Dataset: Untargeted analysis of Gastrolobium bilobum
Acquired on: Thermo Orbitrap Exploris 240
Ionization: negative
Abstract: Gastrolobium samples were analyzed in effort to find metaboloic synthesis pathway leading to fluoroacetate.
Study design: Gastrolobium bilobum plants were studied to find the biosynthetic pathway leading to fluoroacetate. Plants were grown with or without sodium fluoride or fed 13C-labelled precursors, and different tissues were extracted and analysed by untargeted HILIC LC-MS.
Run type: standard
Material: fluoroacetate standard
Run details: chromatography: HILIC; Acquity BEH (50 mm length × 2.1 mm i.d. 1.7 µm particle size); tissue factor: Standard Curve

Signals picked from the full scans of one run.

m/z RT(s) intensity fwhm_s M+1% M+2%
391.2523 14 9.8e4 1 - -
271.0825 14 6.5e4 1 - -
157.0507 14 6.4e4 1 - -
199.0723 14 4.7e4 1 - -
374.1792 14 4.1e4 1 - -
301.1291 14 3.7e4 1 - -
267.1239 14 3.4e4 2 - -
217.1193 14 3.4e4 1 - -
257.8565 14 3.1e4 2 - -
291.1561 15 2.1e5 1 - -
363.2212 15 2.0e5 1 - -
328.0859 15 1.4e5 1 - -
236.0964 15 1.3e5 1 - -
251.0959 15 1.2e5 1 - -
353.1606 15 1.2e5 1 - -
296.1482 15 9.1e4 1 - -
381.1921 15 8.9e4 1 - -
264.1372 15 7.1e4 1 - -
471.2585 15 6.1e4 1 - -
301.2132 15 5.7e4 1 - -
207.1391 15 5.7e4 1 - -
410.0677 15 5.3e4 1 - -
306.1924 15 5.2e4 1 - -
289.0928 15 4.3e4 1 - -
239.0925 15 3.7e4 2 - -
194.9887 15 3.6e4 4 - -
266.1343 15 3.3e4 1 - -
163.9857 15 3.1e4 4 - -
275.1501 15 1.9e5 1 - -
179.0350 15 1.7e5 1 - -
240.1606 15 1.0e5 1 - -
131.0714 15 8.0e4 1 - -
367.1761 15 7.7e4 1 - -
381.2098 15 7.6e4 1 - -
273.1345 15 6.6e4 1 - -
517.0538 15 5.9e4 1 - -
79.0176 15 2.6e4 3 - -
134.0347 15 2.5e4 1 - -
203.0919 15 2.4e4 1 - -
257.1396 15 1.4e5 1 - -
291.2001 15 1.4e5 1 - -
209.0817 15 1.1e5 1 - -
227.1290 15 9.8e4 1 - -
305.2156 15 9.6e4 1 - -
226.1450 15 7.5e4 1 - -
175.0613 15 6.8e4 1 - -
519.0518 15 6.5e4 1 - -
259.1188 15 5.8e4 1 - -
357.1555 15 5.1e4 1 - -
341.1607 15 5.0e4 1 - -
299.1866 15 4.8e4 1 - -
277.1417 15 4.2e4 1 - -
245.1031 15 4.2e4 1 - -
257.1031 15 4.1e4 2 - -
283.1555 15 4.0e4 1 - -
183.0663 15 3.5e4 2 - -
285.1709 15 3.4e4 1 - -
199.1339 15 3.3e4 1 - -
377.1932 15 3.1e4 1 - -
265.1480 15 3.1e4 1 - -
165.0192 15 2.4e5 1 - -
277.1844 15 2.3e5 1 - -
343.1397 15 1.7e5 1 - -
188.1046 15 1.5e5 0 - -
234.1095 15 1.3e5 1 - -
199.0976 15 1.2e5 1 - -
241.1445 15 1.1e5 1 - -
213.1133 15 9.6e4 1 - -
318.9045 15 8.4e4 1 - -
231.1602 15 8.0e4 1 - -
114.0309 15 7.9e4 1 - -
299.1136 15 7.9e4 1 - -
327.1453 15 7.3e4 1 - -
271.1551 15 7.0e4 1 - -
434.2143 15 4.1e4 1 - -
221.0820 15 4.1e4 1 - -
313.1293 15 3.8e4 1 - -
217.1445 15 3.8e4 1 - -
306.1197 15 2.9e4 1 - -
159.0662 15 2.7e5 1 - -
283.0824 15 2.6e5 1 - -
227.0926 15 2.0e5 1 - -
243.1238 15 1.9e5 1 - -
200.1292 15 1.8e5 1 - -
129.0193 15 1.8e5 1 - -
427.2338 15 1.7e5 1 - -
229.1081 15 1.5e5 1 - -
237.0768 15 1.4e5 1 - -
413.2179 15 1.3e5 1 - -
455.2651 15 1.0e5 1 - -
327.1616 15 9.3e4 1 - -
215.0927 15 8.7e4 1 - -
335.1818 15 6.7e4 1 - -
308.1215 15 6.4e4 1 - -
436.2304 15 6.4e4 1 - -
469.2806 15 6.1e4 1 - -
271.1190 15 5.6e4 1 - -
189.0405 15 4.6e4 1 - -
409.1906 15 4.5e4 1 - -
201.0769 15 4.1e4 1 - -
285.0983 15 4.1e4 1 - -
241.0716 15 3.2e4 1 - -
273.0980 15 3.0e4 1 - -
194.0824 15 3.0e4 1 - -
320.0991 15 2.9e4 1 - -
147.0186 15 2.7e4 1 - -
291.1053 15 2.6e5 1 - -
369.1214 15 2.3e5 1 - -
186.1136 15 2.2e5 1 - -
323.1160 15 1.8e5 1 - -
385.1868 15 1.8e5 1 21 -
373.1872 15 9.3e4 0 - -
442.0614 15 8.4e4 1 - -
340.1046 15 8.2e4 1 - -
233.9362 15 7.7e4 3 - -
199.0612 15 6.9e4 1 - -
390.8707 15 6.6e4 1 - -
155.0714 15 5.3e4 1 - -
483.2966 15 4.7e4 1 - -
143.9520 15 4.2e4 1 - -
369.1536 15 3.1e4 1 - -
231.0873 15 2.7e4 1 - -
338.1569 15 2.3e5 1 - -
321.1667 15 1.8e5 1 - -
199.0069 15 1.4e5 1 - -
82.9541 15 1.0e5 1 - -
79.9579 15 9.2e4 1 - -
367.1544 15 6.5e4 1 - -
79.9563 15 5.1e4 1 - -
261.0779 16 2.4e5 1 - -
255.8222 16 2.4e5 1 - -
257.8192 16 2.2e5 1 - -
195.8109 16 1.8e5 1 - -
256.0859 16 1.3e5 1 - -
199.8050 16 1.2e5 1 - -
314.1393 16 1.2e5 1 - -
259.8163 16 8.0e4 1 - -
287.0844 16 6.9e4 1 - -
222.8301 16 6.1e4 1 - -
88.0040 16 5.7e4 2 - -
216.8767 16 2.1e5 1 - -
435.1878 16 1.6e5 1 - -
255.9320 16 1.3e5 1 - -
362.8754 16 9.8e4 3 - -
455.1382 16 8.6e4 2 - -
246.9274 16 6.5e4 2 - -
159.8868 16 4.0e4 1 - -
63.9926 16 3.7e4 2 - -
245.8948 16 2.7e5 1 - -
265.9120 16 1.8e5 1 - -
249.9218 16 1.6e5 1 - -
204.9320 16 8.3e4 2 - -
162.8391 16 8.0e4 1 - -
191.8552 16 7.5e4 1 - -
221.8748 16 7.5e4 2 - -
160.8421 16 7.3e4 1 - -
223.8724 16 6.9e4 2 - -
224.9088 16 6.8e4 1 - -
207.9187 16 6.7e4 2 - -
212.8847 16 5.0e4 1 - -
281.0378 16 4.9e4 1 - -
302.1974 16 4.7e4 1 - -
185.8658 16 4.4e4 1 - -
216.0877 16 2.8e4 1 - -
199.9813 16 2.7e5 1 - -
263.1363 16 1.7e5 1 - -
190.9284 16 1.5e5 2 - -
280.1262 16 1.3e5 1 - -
304.0860 16 8.4e4 1 - -
240.9022 16 4.0e4 1 - -
250.9198 16 4.0e4 1 - -
332.1036 16 4.0e4 1 - -
130.9923 16 3.1e4 1 - -
231.9428 16 2.4e5 1 - -
183.0370 16 1.7e5 2 - -
146.9387 16 6.5e4 3 - -
197.8522 16 5.6e4 1 - -
68.0142 16 5.5e4 12 - -
333.8997 16 4.6e4 1 - -
247.8923 16 4.5e4 1 - -
207.0697 16 3.6e4 1 - -
313.9311 16 3.9e4 1 - -
168.8362 16 3.1e4 5 - -
197.9632 16 1.6e5 6 - -
235.9536 16 1.1e5 2 - -
277.0669 16 6.5e4 2 - -
316.9214 16 6.1e4 1 - -
158.9755 16 3.9e4 2 - -
289.9021 16 3.2e4 5 - -
247.9600 17 5.1e4 2 - -
236.9531 17 3.2e4 2 - -
171.0121 17 1.5e5 2 - -
208.9346 17 3.8e4 3 - -
346.1146 17 2.7e4 1 - -
97.9649 17 2.7e4 2 - -
171.8315 17 2.3e5 2 - -
134.8652 17 1.9e5 2 - -
196.8531 17 1.3e5 2 - -
136.8630 17 1.0e5 2 - -
173.8289 17 6.6e4 2 - -
198.8507 17 5.7e4 2 - -
255.9899 17 4.1e4 2 - -
286.8838 17 3.9e4 2 - -
294.8311 17 3.5e4 3 - -
317.8305 17 2.9e4 1 - -
265.9506 17 2.8e4 4 - -
194.8557 17 1.5e5 2 - -
155.8742 17 4.5e4 2 - -
219.8723 17 4.1e4 5 - -
157.8719 17 2.9e4 1 - -
201.9061 17 2.2e5 16 - -
194.9059 17 2.1e5 5 - -
180.9731 17 5.1e4 6 - -
165.0226 17 3.5e4 4 - -
223.9084 17 3.4e4 4 - -
174.8872 17 3.2e4 3 - -
216.8538 17 1.3e5 3 - -
166.0622 17 3.3e4 1 - -
257.8566 18 6.2e4 3 - -
202.9063 18 2.9e4 3 - -
156.0182 18 2.8e4 5 - -
99.9258 18 1.7e5 29 - -
355.1583 18 8.8e4 4 - -
273.8912 18 4.5e4 2 - -
217.8540 18 4.1e4 3 - -
201.8591 18 3.4e4 3 - -
134.0473 18 2.9e4 6 - -
332.0071 18 2.5e4 2 - -
185.9112 18 1.4e5 7 - -
329.1243 18 7.6e4 2 - -
313.8364 18 6.6e4 3 - -
284.8412 18 5.6e4 2 - -
114.9341 18 4.0e4 4 - -
227.9067 18 3.3e4 4 - -
289.8905 18 3.2e4 5 - -
323.8135 18 2.6e4 2 - -
212.9108 18 2.0e5 4 - -
102.9320 18 1.7e5 7 - -
244.8488 18 6.2e4 3 - -
330.8471 18 5.2e4 1 - -
272.8832 18 3.5e4 5 - -
184.9160 18 3.3e4 4 - -
98.9391 18 2.7e5 2 - -
200.8589 18 1.2e5 4 - -
216.9809 18 6.4e4 1 - -
234.8199 18 3.7e4 2 - -
280.8984 18 3.0e4 4 - -
140.9861 18 2.7e4 5 - -
328.8499 18 5.8e4 2 - -
209.0933 18 4.0e4 1 - -
310.8416 18 4.0e4 2 - -
92.9280 18 3.8e4 3 - -
338.8787 18 3.4e4 2 - -
147.0186 18 2.5e4 3 - -
118.9268 18 2.5e4 6 - -
312.8362 18 2.7e5 3 - -
159.0663 18 1.5e5 1 - -
157.9009 18 1.2e5 4 - -
97.0659 18 5.5e4 1 - -
328.8103 18 4.8e4 3 - -
202.8821 18 4.2e4 3 - -
161.0456 18 2.9e4 3 - -
185.0820 18 2.5e4 3 - -
146.9218 19 1.8e5 6 - -
348.9073 19 1.0e5 4 - -
258.9915 19 9.3e4 1 - -
230.9011 19 6.7e4 4 - -
314.8787 19 4.8e4 6 - -
217.1194 19 2.6e4 3 - -
244.0439 19 2.5e4 1 - -
138.8901 19 2.4e4 2 - -
236.9608 19 1.4e5 2 - -
383.1897 19 9.2e4 5 36 -
399.8440 19 3.6e4 2 - -
227.0538 19 5.0e4 3 - -
150.8896 19 4.0e4 2 - -
410.1622 19 3.0e4 3 - -
206.9216 19 2.8e4 2 - -
242.9602 19 7.6e4 1 - -
128.9286 19 6.0e4 6 - -
356.1605 19 3.1e4 3 - -
349.9076 19 3.4e4 2 - -
379.1565 19 3.3e4 3 - -
104.9538 19 3.0e4 3 - -
79.0176 19 3.5e4 7 - -
300.9201 19 3.2e4 5 - -
313.9311 19 3.1e4 1 - -
119.9243 19 2.8e4 2 - -
236.8305 19 2.7e4 5 - -
318.1243 20 4.6e4 2 - -
334.8918 20 2.8e4 2 - -
238.9316 20 2.6e4 2 - -
325.1844 20 2.3e5 4 23 -
297.1531 20 1.6e5 3 14 -
138.0390 20 4.3e4 3 - -
272.1869 20 3.7e4 3 - -
216.9446 20 3.1e4 5 - -
102.9568 20 7.0e4 5 - -
339.2000 20 6.9e4 4 - -
396.1464 20 3.8e4 4 - -
170.8333 20 3.0e4 4 - -
57.9757 20 3.6e4 4 - -
335.9123 20 2.5e4 3 - -
119.9470 20 1.5e5 6 - -
213.8797 20 1.3e5 37 - -
282.9165 20 3.9e4 2 - -
237.0768 20 2.8e4 2 - -
188.9498 20 2.7e4 3 - -
121.9441 20 4.8e4 5 - -
213.9110 20 2.9e4 3 - -
187.0612 20 2.4e4 3 - -
305.2157 20 3.3e4 3 - -
97.9648 20 2.7e4 2 - -
250.0482 20 2.5e4 1 - -
71.0138 21 9.1e4 3 - -
327.1611 21 5.3e4 2 - -
171.0663 21 3.1e4 3 - -
229.1081 21 2.9e4 3 - -
394.1735 21 2.7e4 1 - -
199.9813 21 1.9e5 2 - -
204.9247 21 6.1e4 6 - -
390.1566 21 4.0e4 2 - -
214.9289 21 2.4e5 2 - -
249.9969 21 1.3e5 1 - -
277.1843 21 5.6e4 2 - -
264.9447 21 4.7e4 2 - -
129.0194 21 3.8e4 4 - -
215.9291 21 3.1e4 1 - -
234.0344 21 2.8e4 3 - -
271.1235 21 2.6e4 2 - -
255.9318 21 6.6e4 2 - -
291.2000 21 6.3e4 3 - -
135.8948 21 1.6e5 17 - -
316.9094 21 1.3e5 15 - -
121.0295 21 4.5e4 1 - -
305.9474 21 2.4e4 1 - -
233.9029 21 4.0e4 1 - -
179.9243 21 3.3e4 1 - -
135.0425 21 2.9e4 7 - -
177.0921 21 2.4e4 1 - -
163.8974 22 5.7e4 5 - -
173.0455 22 4.4e4 4 - -
401.8993 22 4.4e4 4 - -
185.9474 22 2.6e4 4 - -
249.1529 22 2.0e5 1 - -
220.9269 22 5.8e4 4 - -
202.9653 22 5.6e4 1 - -
177.9084 22 4.3e4 4 - -
249.8490 22 3.6e4 1 - -
317.9097 22 2.7e4 4 - -
214.8799 22 2.6e5 4 - -
162.9399 22 1.8e5 5 - -
246.9274 22 1.3e5 4 - -
197.8522 22 1.0e5 5 - -
250.8918 22 7.9e4 2 - -
247.9174 22 7.5e4 4 - -
333.8995 22 6.0e4 5 - -
224.8270 22 5.8e4 4 - -
63.9926 22 5.5e4 1 - -
222.8741 22 4.6e4 2 - -
258.1711 22 4.0e4 2 - -
186.9058 22 3.5e4 4 - -
253.8269 22 2.5e4 2 - -
246.8937 22 2.4e4 1 - -
249.9218 22 2.6e5 4 15 -
195.8552 22 8.7e4 4 - -
225.8701 22 8.1e4 2 - -
222.8299 22 7.5e4 1 - -
202.9289 22 7.0e4 4 - -
309.8603 22 5.8e4 1 - -
425.1346 22 5.7e4 2 - -
284.8385 22 5.3e4 1 - -
209.9491 22 3.9e4 4 - -
103.0401 22 3.9e4 1 - -
268.0149 22 3.0e4 2 - -
283.9888 22 2.5e4 1 - -
158.9392 22 2.5e4 4 - -
204.9319 22 1.5e5 4 - -
240.9021 22 1.4e5 4 - -
389.0635 22 1.4e5 4 - -
282.9022 22 1.2e5 4 - -
195.8108 22 9.7e4 6 - -
159.9191 22 8.4e4 2 - -
216.8766 22 8.2e4 4 - -
247.8923 22 8.1e4 4 - -
352.9923 22 6.9e4 3 - -
137.8918 22 6.5e4 14 - -
159.8869 22 6.3e4 4 - -
510.1121 22 5.2e4 2 - -
249.8923 22 4.4e4 1 - -
163.9179 22 3.9e4 2 - -
405.0376 22 3.4e4 2 - -
201.8478 22 2.9e4 3 - -
290.0701 22 2.8e4 1 - -
379.8655 22 2.7e4 5 - -
225.9780 22 2.5e4 5 - -
162.9138 22 1.8e5 2 - -
199.8504 22 7.5e4 5 - -
282.8412 22 6.4e4 4 - -
148.9702 22 4.9e4 5 - -
